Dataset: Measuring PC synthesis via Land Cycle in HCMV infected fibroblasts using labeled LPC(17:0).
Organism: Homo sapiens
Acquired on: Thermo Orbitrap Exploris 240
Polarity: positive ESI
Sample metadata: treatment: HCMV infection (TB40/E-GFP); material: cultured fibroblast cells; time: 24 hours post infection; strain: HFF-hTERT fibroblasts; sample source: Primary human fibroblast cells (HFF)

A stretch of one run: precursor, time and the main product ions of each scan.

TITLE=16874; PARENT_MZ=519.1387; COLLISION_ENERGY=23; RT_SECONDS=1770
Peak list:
299.0619,"1.000"
352.7553,"0.913"
71.0533,"0.800"
245.8191,"0.794"
63.9403,"0.769"

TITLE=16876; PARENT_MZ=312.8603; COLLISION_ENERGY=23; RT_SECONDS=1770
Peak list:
182.9024,"1.000"
312.8601,"0.600"
299.0612,"0.469"
215.1848,"0.279"

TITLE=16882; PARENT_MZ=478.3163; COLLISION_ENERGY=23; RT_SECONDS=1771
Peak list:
471.5763,"1.000"
182.9111,"0.961"
206.2117,"0.897"
121.1602,"0.851"
89.1094,"0.848"
68.0927,"0.840"
167.8240,"0.838"
81.0699,"0.770"

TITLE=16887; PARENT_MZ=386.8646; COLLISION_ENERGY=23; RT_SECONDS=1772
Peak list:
336.8876,"1.000"
154.1402,"0.917"
348.3887,"0.865"
127.9232,"0.827"
136.9283,"0.761"

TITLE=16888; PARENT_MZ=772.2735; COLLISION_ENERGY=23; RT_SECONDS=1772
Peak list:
107.9670,"1.000"
239.0957,"0.736"
141.8801,"0.646"
202.0388,"0.621"
317.8549,"0.550"

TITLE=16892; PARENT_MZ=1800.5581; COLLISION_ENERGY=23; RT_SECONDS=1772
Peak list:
275.9522,"1.000"
175.3816,"0.966"
1090.2137,"0.950"
637.9197,"0.938"
400.4182,"0.821"
490.6732,"0.817"
433.7252,"0.809"
156.2827,"0.799"

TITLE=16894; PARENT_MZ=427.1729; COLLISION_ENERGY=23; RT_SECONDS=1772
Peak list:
427.1740,"1.000"
60.0198,"0.187"
245.7434,"0.183"
179.2268,"0.178"
340.2764,"0.165"
85.0116,"0.156"
165.8034,"0.150"
134.8711,"0.147"

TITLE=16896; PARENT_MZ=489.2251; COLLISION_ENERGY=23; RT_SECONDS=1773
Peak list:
489.2253,"1.000"
90.0705,"0.082"
128.1021,"0.079"
241.2239,"0.077"
76.9399,"0.077"
154.8208,"0.076"
238.0506,"0.068"
56.0533,"0.066"

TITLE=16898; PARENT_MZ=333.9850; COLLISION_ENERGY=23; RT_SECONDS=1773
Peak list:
204.0267,"1.000"
211.1806,"0.622"
88.9782,"0.614"
75.0794,"0.598"
147.1554,"0.538"

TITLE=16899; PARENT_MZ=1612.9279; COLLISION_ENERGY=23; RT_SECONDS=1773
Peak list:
287.9294,"1.000"
545.9696,"0.843"
784.6841,"0.750"
399.1073,"0.738"

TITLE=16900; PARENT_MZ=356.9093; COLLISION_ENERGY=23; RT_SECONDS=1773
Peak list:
64.0914,"1.000"
95.0363,"0.963"
61.0139,"0.955"
149.9202,"0.937"
76.8970,"0.921"
143.1061,"0.911"
113.9157,"0.897"

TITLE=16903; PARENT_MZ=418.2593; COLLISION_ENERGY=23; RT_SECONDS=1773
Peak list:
374.7824,"1.000"
88.9779,"0.953"
308.3599,"0.913"
83.0788,"0.824"
202.7789,"0.817"
75.0639,"0.812"

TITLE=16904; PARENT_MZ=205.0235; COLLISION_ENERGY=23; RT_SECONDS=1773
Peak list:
205.0234,"1.000"
88.9781,"0.233"
60.0927,"0.106"
175.9016,"0.102"
74.0510,"0.097"
103.0339,"0.093"
126.0793,"0.092"
124.1584,"0.087"

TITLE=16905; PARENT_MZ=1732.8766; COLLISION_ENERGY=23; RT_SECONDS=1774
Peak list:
586.6395,"1.000"
1168.3495,"0.968"
192.9154,"0.952"
1626.6451,"0.949"
1433.3944,"0.936"
373.8164,"0.922"
460.2521,"0.920"
214.4234,"0.851"

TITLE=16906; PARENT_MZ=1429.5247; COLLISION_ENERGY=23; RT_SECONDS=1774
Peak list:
202.0888,"1.000"
664.2077,"0.640"
237.0283,"0.482"
161.0562,"0.481"

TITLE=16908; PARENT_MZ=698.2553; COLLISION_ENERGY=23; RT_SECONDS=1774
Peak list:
202.0656,"1.000"
295.1035,"0.987"
104.8504,"0.635"
172.1949,"0.598"
221.0843,"0.586"
107.9472,"0.506"

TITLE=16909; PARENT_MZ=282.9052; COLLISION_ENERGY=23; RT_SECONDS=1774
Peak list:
152.9624,"1.000"
68.0041,"0.924"
236.0790,"0.917"
122.1237,"0.910"
67.9845,"0.905"

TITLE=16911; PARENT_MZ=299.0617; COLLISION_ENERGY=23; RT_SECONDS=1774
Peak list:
299.0630,"1.000"
228.2151,"0.753"
282.9233,"0.697"
90.0314,"0.658"
191.8892,"0.657"
278.1318,"0.613"
69.9333,"0.603"
237.9208,"0.597"

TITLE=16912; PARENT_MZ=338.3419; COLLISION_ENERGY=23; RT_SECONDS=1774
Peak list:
338.3419,"1.000"
215.0493,"0.305"
70.8288,"0.304"
153.8991,"0.293"
86.4042,"0.284"
124.8050,"0.281"
154.2650,"0.259"

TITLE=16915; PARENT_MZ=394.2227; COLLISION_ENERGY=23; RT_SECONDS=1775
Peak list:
180.8640,"1.000"
357.3766,"0.996"
225.1634,"0.952"
342.4159,"0.927"
124.8552,"0.880"
220.2610,"0.861"
304.8083,"0.805"

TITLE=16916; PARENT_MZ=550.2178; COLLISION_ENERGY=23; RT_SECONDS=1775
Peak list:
262.8319,"1.000"
165.9877,"0.935"
548.2305,"0.808"
376.1175,"0.800"
104.1053,"0.771"
325.1004,"0.751"

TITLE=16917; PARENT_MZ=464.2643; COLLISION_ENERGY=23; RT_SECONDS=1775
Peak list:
236.3212,"1.000"
124.5265,"0.948"
76.7192,"0.931"
189.0590,"0.929"
62.7284,"0.913"
80.6220,"0.901"
159.7779,"0.900"

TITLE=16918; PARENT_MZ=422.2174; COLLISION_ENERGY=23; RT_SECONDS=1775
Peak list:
202.0657,"1.000"
104.1018,"0.648"
322.6845,"0.624"
108.1300,"0.586"
333.0683,"0.556"
54.9754,"0.537"
271.0175,"0.527"
96.9260,"0.506"
356.3268,"0.484"

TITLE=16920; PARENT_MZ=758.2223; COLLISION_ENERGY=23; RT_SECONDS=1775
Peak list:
299.0620,"1.000"
429.0886,"0.607"
503.1078,"0.544"
355.0703,"0.367"
359.0286,"0.346"
415.0360,"0.325"
281.0507,"0.257"
239.0950,"0.168"
221.0847,"0.131"
758.2241,"0.074"
225.0432,"0.073"
167.0560,"0.069"
149.0449,"0.063"
341.0182,"0.061"

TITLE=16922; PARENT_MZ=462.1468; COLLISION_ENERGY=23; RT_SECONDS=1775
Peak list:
183.0154,"1.000"
118.0623,"0.979"
330.1880,"0.944"
415.3255,"0.896"
427.0567,"0.876"
425.3878,"0.858"
126.8873,"0.830"

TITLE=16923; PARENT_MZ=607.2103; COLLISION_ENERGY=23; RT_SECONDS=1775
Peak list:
124.4513,"1.000"
71.9435,"0.874"
97.0871,"0.810"

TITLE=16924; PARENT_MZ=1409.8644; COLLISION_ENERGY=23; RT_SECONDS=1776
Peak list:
535.9280,"1.000"
761.6602,"0.980"
178.9447,"0.948"
328.1305,"0.896"
173.1584,"0.851"
156.1901,"0.791"

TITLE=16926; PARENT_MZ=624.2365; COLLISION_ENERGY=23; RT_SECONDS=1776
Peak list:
295.1031,"1.000"
303.1611,"0.527"
331.2430,"0.477"
591.9571,"0.469"
71.9237,"0.399"
595.7966,"0.397"

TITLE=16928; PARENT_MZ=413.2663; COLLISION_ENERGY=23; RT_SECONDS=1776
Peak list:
413.2665,"1.000"
202.0889,"0.333"
228.9337,"0.234"
71.0243,"0.222"
307.0806,"0.193"
135.9863,"0.183"
116.1385,"0.166"

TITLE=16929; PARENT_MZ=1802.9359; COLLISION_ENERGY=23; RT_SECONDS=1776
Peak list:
1616.5585,"1.000"
893.5867,"0.992"
1263.1560,"0.971"
1135.4375,"0.955"
693.8760,"0.933"
264.9403,"0.920"
790.2875,"0.918"
1091.2540,"0.895"
298.5219,"0.887"
162.0188,"0.887"
802.1111,"0.879"
213.8194,"0.841"
289.4674,"0.826"
247.3689,"0.792"
